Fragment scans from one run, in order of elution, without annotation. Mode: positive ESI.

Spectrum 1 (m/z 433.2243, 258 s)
++++ [above 50% of base peak]: 227.1260 245.1373 415.2316. +++ [15-50%]: 397.2209 416.2345. ++ [4-15%]: 97.1005 125.0944 171.0998 189.1115 228.1300 246.1389 398.2266 417.2385.

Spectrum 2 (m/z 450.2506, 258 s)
++++ [above 50% of base peak]: 227.1268 415.2312. +++ [15-50%]: 245.1372 397.2183 416.2347. ++ [4-15%]: 97.1012 189.1079 228.1291 246.1399 398.2247 417.2391.

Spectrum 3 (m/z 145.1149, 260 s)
++++ [above 50% of base peak]: 103.0738 109.1037 115.0744 117.0904. +++ [15-50%]: 97.0608 102.0294 107.0876 111.0400 115.0562 118.0917 122.0155 127.1111 128.0173 143.0845.

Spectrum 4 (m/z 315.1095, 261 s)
++++ [above 50% of base peak]: 149.0573. +++ [15-50%]: 105.0319 107.0481 133.0621 150.0610 177.0889. ++ [4-15%]: 108.0511 121.0283 121.0633 123.0423 141.0952 149.0956 198.0733 212.0529.

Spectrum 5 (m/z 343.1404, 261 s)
++++ [above 50% of base peak]: 163.0729. +++ [15-50%]: 105.0323. ++ [4-15%]: 106.0353 123.0798 136.9323 151.0758 164.0769 209.0786 211.1353 267.1579 275.1985 293.2102.

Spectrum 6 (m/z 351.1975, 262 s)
++++ [above 50% of base peak]: 135.0797 150.0950 167.0995 179.0295 195.1018 213.1023 227.1950 231.0954 235.1630 242.0729 279.1153 333.1074 337.1400 349.1939.

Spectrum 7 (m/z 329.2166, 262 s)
++++ [above 50% of base peak]: 149.0572. +++ [15-50%]: 105.0319 155.1046 157.1193 275.1993 293.2093 294.2117 311.2222. ++ [4-15%]: 99.0808 123.1151 139.1083 195.1351 250.0564 277.2207.

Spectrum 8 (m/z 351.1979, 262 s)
++++ [above 50% of base peak]: 151.0994 349.2004. +++ [15-50%]: 105.0680 119.0830 149.0033 149.1004 165.1315 171.1067 181.0542 190.1132 215.0950 315.1937 330.1205 335.2371.

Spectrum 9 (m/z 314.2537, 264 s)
++++ [above 50% of base peak]: 149.0578. +++ [15-50%]: 105.0317 150.0616 177.0906. ++ [4-15%]: 106.0403 107.0845 125.0641 129.0899 157.0864 175.0986 178.0967 181.1293 277.2129 294.2161.

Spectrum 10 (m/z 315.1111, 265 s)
++++ [above 50% of base peak]: 149.0583 177.0893. +++ [15-50%]: 105.0337. ++ [4-15%]: 97.9896 106.0404 127.0350 150.0612 161.0542 178.0919 245.1608 259.0458 259.1707 264.2039 296.1413.

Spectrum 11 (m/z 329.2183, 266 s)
++++ [above 50% of base peak]: 149.0585. +++ [15-50%]: 105.0312 155.1033 157.1201 293.2083. ++ [4-15%]: 95.0849 137.0906 211.1305 275.1965 286.2819 294.2218 295.2155 311.2229 312.2211.

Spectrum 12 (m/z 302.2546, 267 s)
++++ [above 50% of base peak]: 266.2450. +++ [15-50%]: 236.2336 267.2486 284.2535. ++ [4-15%]: 177.0864 183.1742 232.0847 237.2358 248.2340 249.2192 251.1999 253.1438 261.0988 285.2586.

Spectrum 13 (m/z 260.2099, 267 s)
++++ [above 50% of base peak]: 106.0849. +++ [15-50%]: 199.1664. ++ [4-15%]: 109.1023 118.0072 137.0905 142.0699 149.1368 175.0976 198.1068 211.0264 226.0965 242.2135 243.2111 258.2430.

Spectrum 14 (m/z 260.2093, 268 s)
++++ [above 50% of base peak]: 106.0843 199.1648. +++ [15-50%]: 114.0603 115.1095 139.1115 151.0171 151.9935 165.0830 167.1406 183.1011 225.0246 239.1155 241.1025 243.2362.

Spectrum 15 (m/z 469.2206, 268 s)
++++ [above 50% of base peak]: 108.0540 138.9848 149.0980 171.1006 193.1185 197.0561 209.0872 272.0721 291.1635 298.1664 367.7155 380.2142 405.1977 467.2321.

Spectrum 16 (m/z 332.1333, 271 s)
++++ [above 50% of base peak]: 149.0578. +++ [15-50%]: 105.0321. ++ [4-15%]: 117.0674 135.1213 150.0610 225.1052 277.2154 295.1837 302.1620 314.2671.

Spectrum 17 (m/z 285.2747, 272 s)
++++ [above 50% of base peak]: 240.2296. +++ [15-50%]: 241.2332. ++ [4-15%]: 99.0413 119.0852 139.0666 186.0562 203.1023 218.9877 231.1741 232.0879 238.1850 242.2308 243.0981 263.0739.

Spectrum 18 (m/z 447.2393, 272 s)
++++ [above 50% of base peak]: 429.2477. +++ [15-50%]: 149.0606 193.0810 227.1253 241.1419 245.1403 259.1517 411.2407 430.2519. ++ [4-15%]: 105.0344 149.0208 246.1393 260.1557 395.2390.

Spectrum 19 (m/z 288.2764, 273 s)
++++ [above 50% of base peak]: 106.0844 286.2883. +++ [15-50%]: 113.0571 229.0689 240.2340 241.2328 253.1519. ++ [4-15%]: 118.9941 191.1070 214.0176 236.0940 247.0882 248.0851 264.2781.

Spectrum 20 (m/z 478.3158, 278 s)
++++ [above 50% of base peak]: 316.2826. +++ [15-50%]: 224.1101. ++ [4-15%]: 155.1001 204.0895 209.1524 239.1618 253.1415 297.1718 317.2858 332.1374 351.1696 442.3137 463.3087 475.2620.

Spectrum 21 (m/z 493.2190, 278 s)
++++ [above 50% of base peak]: 117.0868 121.0655 123.0732 143.0884 163.1119 201.1086 257.1580 265.0090 337.1096 362.1291 397.1660 423.2477 443.2757 455.2599.

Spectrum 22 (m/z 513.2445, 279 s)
++++ [above 50% of base peak]: 91.0554 101.0589 127.0769 234.1337 261.1067 295.2024 303.1893 315.1337 317.2053 351.0875 407.6948 461.2945 477.2907 479.3026.

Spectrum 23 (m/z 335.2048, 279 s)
++++ [above 50% of base peak]: 149.0595 150.0599 219.1318 333.1996. +++ [15-50%]: 90.1225 101.0577 105.0340 122.9254 143.1050 172.0755 173.0889 199.0847 230.1202 282.2161.

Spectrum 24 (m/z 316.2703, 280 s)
++++ [above 50% of base peak]: 149.0578. +++ [15-50%]: 105.0321 177.0900 280.2620. ++ [4-15%]: 106.0349 150.0603 178.0936 298.2698.

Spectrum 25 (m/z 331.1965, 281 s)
++++ [above 50% of base peak]: 149.0583. +++ [15-50%]: 189.1109. ++ [4-15%]: 105.0329 125.0952 150.0617 171.0992 172.1061 239.1464 279.1942 313.1986 329.1677.

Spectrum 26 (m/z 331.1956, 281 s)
++++ [above 50% of base peak]: 149.0581. +++ [15-50%]: 105.0308 171.0991 279.1921. ++ [4-15%]: 125.0944 150.0617 189.1103 277.2142 280.1949 297.2035.

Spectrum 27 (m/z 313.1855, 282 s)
++++ [above 50% of base peak]: 149.0594 280.2598. +++ [15-50%]: 105.0325 177.0916 279.1913 298.2697. ++ [4-15%]: 143.1003 150.0598 244.1748 250.2515 261.1866 293.2072 295.1874 311.1851.

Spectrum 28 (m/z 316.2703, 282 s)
++++ [above 50% of base peak]: 280.2620. +++ [15-50%]: 149.0577. ++ [4-15%]: 105.0323 177.0875 250.2505 278.2457 281.2644 298.2719.

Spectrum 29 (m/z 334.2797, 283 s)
++++ [above 50% of base peak]: 149.0586. +++ [15-50%]: 150.0605 316.2824. ++ [4-15%]: 93.0717 105.0328 127.0753 149.0082 187.0962 229.0989 237.1122 270.0558 280.2610 298.2708 317.2861.

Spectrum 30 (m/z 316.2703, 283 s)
++++ [above 50% of base peak]: 149.0582 280.2618. +++ [15-50%]: 105.0319 177.0890 281.2623 298.2730. ++ [4-15%]: 150.0619 178.0917 197.1872 214.2160 250.2500 262.2567 263.2344.

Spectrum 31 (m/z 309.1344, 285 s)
++++ [above 50% of base peak]: 137.0578 161.0572 162.0654 229.0841 235.0746 255.1012. +++ [15-50%]: 107.0476 133.0636 147.0416 185.0929 249.1231 267.1007 268.1007 277.1203.

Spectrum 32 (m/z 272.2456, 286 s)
++++ [above 50% of base peak]: 254.2474. +++ [15-50%]: 224.2340 255.2478. ++ [4-15%]: 113.0584 137.1279 141.0907 149.1288 153.1307 192.0786 225.0607 227.1384 236.2367 248.1208 254.1130.

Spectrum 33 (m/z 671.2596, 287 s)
++++ [above 50% of base peak]: 163.0727 669.2713. +++ [15-50%]: 105.0320 149.0580 313.1808 325.1846 343.1490 365.1339 413.2191 635.3372 650.3052 651.3093 668.3444 669.3425.

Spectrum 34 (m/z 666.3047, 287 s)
++++ [above 50% of base peak]: 155.0697 649.3049. +++ [15-50%]: 111.0424 173.0821 337.1004 349.1917 360.9312 365.1309 475.2477 521.7826 527.2587 645.3455 650.3079 651.3224.

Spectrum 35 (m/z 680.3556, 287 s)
++++ [above 50% of base peak]: 337.1032 365.1335. +++ [15-50%]: 338.1089 366.1362. ++ [4-15%]: 105.0723 159.1474 184.0685 237.1524 293.1996 299.2356 335.2210 367.1409 437.2525 475.2469.

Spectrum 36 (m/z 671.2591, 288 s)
++++ [above 50% of base peak]: 163.0757 669.2750. +++ [15-50%]: 105.0335 115.0520 149.0628 150.0610 237.1614 343.1489 343.2015 345.1748 360.1899 365.1298 562.3280 651.3094.

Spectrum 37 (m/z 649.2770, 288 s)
++++ [above 50% of base peak]: 337.1023. +++ [15-50%]: 335.2127 338.1054 365.1348. ++ [4-15%]: 105.0294 149.0625 228.1461 280.1694 289.1690 336.2239 379.1841 467.2210 611.3760 613.3259.

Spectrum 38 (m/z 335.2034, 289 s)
++++ [above 50% of base peak]: 149.0569 150.0616. +++ [15-50%]: 107.0870 111.0066 141.1615 151.0629 207.0026 223.0904 291.1965 316.2855 317.2080 319.2259 322.9749 333.1981.

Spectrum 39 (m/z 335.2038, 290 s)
++++ [above 50% of base peak]: 150.0614 316.2827. +++ [15-50%]: 105.0291 106.0348 119.0137 123.1174 149.0584 243.1322 275.2065 298.2740 315.1905 320.1870 333.1646 333.2029.

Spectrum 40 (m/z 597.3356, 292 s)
++++ [above 50% of base peak]: 163.0742 595.3466. +++ [15-50%]: 79.0549 129.0688 157.0973 177.0613 179.0536 196.0723 207.1371 229.1322 297.1989 319.2379 343.1720 554.4308.

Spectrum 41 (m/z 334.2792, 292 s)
++++ [above 50% of base peak]: 149.0581. +++ [15-50%]: 105.0329 150.0623 332.3144. ++ [4-15%]: 105.0620 121.0940 125.1286 127.1112 222.1916 244.1221 270.2740 297.1894 299.1288 316.2799.

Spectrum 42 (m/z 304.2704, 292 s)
++++ [above 50% of base peak]: 286.2731. +++ [15-50%]: 268.2631 287.2753. ++ [4-15%]: 122.0762 123.1181 138.0514 170.1875 238.2531 250.2468 256.2587 257.2646 265.1419 269.2650 287.1692.

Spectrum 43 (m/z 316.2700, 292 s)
++++ [above 50% of base peak]: 149.0583. +++ [15-50%]: 105.0314 150.0621 177.0903 280.2614 298.2685. ++ [4-15%]: 178.0935 181.1246 183.1025 250.2989 251.2024 268.2686 281.2613 299.2772.

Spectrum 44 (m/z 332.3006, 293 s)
++++ [above 50% of base peak]: 149.0580. +++ [15-50%]: 105.0325. ++ [4-15%]: 98.9854 105.0661 106.0366 121.0634 141.1308 150.0625 179.1070 279.2281 294.2796 296.1927 305.0932 312.0289.

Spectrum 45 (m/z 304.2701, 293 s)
++++ [above 50% of base peak]: 113.0579 286.2721. +++ [15-50%]: 105.0314 107.0480 122.0790 161.1006 162.0599 195.1159 203.1421 230.2441 256.2617 259.0618 268.2596 281.1187.

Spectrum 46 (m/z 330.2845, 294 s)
++++ [above 50% of base peak]: 149.0574. +++ [15-50%]: 105.0325 294.2774. ++ [4-15%]: 98.9829 137.0961 150.0621 150.0952 245.2199 265.2077.

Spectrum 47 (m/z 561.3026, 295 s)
++++ [above 50% of base peak]: 227.1256 373.2205 387.2365 401.2151 525.3036 543.3146. +++ [15-50%]: 213.1114 245.1357 355.2090 369.2249 374.2233 415.2320 526.3027 544.3188.

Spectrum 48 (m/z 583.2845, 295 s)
++++ [above 50% of base peak]: 103.0522 141.0646 173.0184 267.1519 307.0652 329.0956 337.0973 343.1425 374.2563 388.2385 411.2031 534.3043 551.3160 581.3235.

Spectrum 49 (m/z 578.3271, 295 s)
++++ [above 50% of base peak]: 401.2150 543.3145. +++ [15-50%]: 227.1263 245.1369 261.1065 267.1566 337.1049 355.2118 365.1317 373.2213 387.2402 415.2313 525.3011 544.3173.

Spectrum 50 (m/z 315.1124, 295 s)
++++ [above 50% of base peak]: 105.0319 149.0585. +++ [15-50%]: 177.0903. ++ [4-15%]: 106.0334 127.1108 131.0846 178.0951 180.1833 187.1360 225.1867 227.1113 268.2555 279.2373 299.2146.

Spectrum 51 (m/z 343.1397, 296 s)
++++ [above 50% of base peak]: 163.0735. +++ [15-50%]: 105.0317. ++ [4-15%]: 106.0362 109.0982 143.0194 161.1272 164.0747 189.1059 289.1813 292.2400.

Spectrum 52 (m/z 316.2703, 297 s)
++++ [above 50% of base peak]: 149.0581 280.2609 298.2713. +++ [15-50%]: 105.0333 177.0885 299.2768. ++ [4-15%]: 107.0808 109.0995 150.0601 245.2245 250.2501 262.2488 268.2610 273.1037.

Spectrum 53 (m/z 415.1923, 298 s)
++++ [above 50% of base peak]: 119.0841. ++ [4-15%]: 100.0768 120.0888 132.0925 133.1021 135.0786 147.0513 228.0919 281.1370 286.6959 287.1472 301.2296 370.2399 413.2549.

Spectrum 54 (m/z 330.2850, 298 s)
++++ [above 50% of base peak]: 149.0577 294.2770. +++ [15-50%]: 105.0313 295.2799. ++ [4-15%]: 106.0607 112.9990 131.1118 133.1050 150.0600 179.1412 211.2028 295.1872 312.2830 313.2889.

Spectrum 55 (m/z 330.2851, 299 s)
++++ [above 50% of base peak]: 149.0581. +++ [15-50%]: 294.2789. ++ [4-15%]: 105.0326 150.0617 264.2653 295.2787.

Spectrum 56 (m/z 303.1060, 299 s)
++++ [above 50% of base peak]: 91.0535 109.0650 113.0589 118.0677 133.1045 163.0743 171.1042 180.9260 187.1671 191.1427 249.1897 261.1063 291.1264 301.1413.

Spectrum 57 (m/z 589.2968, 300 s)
++++ [above 50% of base peak]: 227.1259 383.2039 401.2146 415.2295 553.3006 571.3076. +++ [15-50%]: 125.0937 213.1097 397.2202 402.2202 416.2329 535.2881 554.3032 572.3150.

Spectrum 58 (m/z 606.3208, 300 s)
++++ [above 50% of base peak]: 227.1272 401.2155 415.2298 553.2994 571.3102. +++ [15-50%]: 213.1091 365.1337 383.2048 402.2173 572.3154 589.3240. ++ [4-15%]: 125.0925 397.2254 403.2175.

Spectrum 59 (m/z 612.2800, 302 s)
++++ [above 50% of base peak]: 93.0699 125.0975 133.0037 139.1116 205.1248 236.0850 267.1594 391.2767 393.2022 423.2357 425.1234 428.1416 610.2166 610.3698.

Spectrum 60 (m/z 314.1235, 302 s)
++++ [above 50% of base peak]: 149.0591. +++ [15-50%]: 105.0318 150.0614 177.0897. ++ [4-15%]: 95.0830 161.0643 221.1763 272.1052 277.2135 279.1906 279.2297 282.1464 290.1470 298.3145.

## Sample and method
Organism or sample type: Homo sapiens
MS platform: maXis
Material: skin swab
Study: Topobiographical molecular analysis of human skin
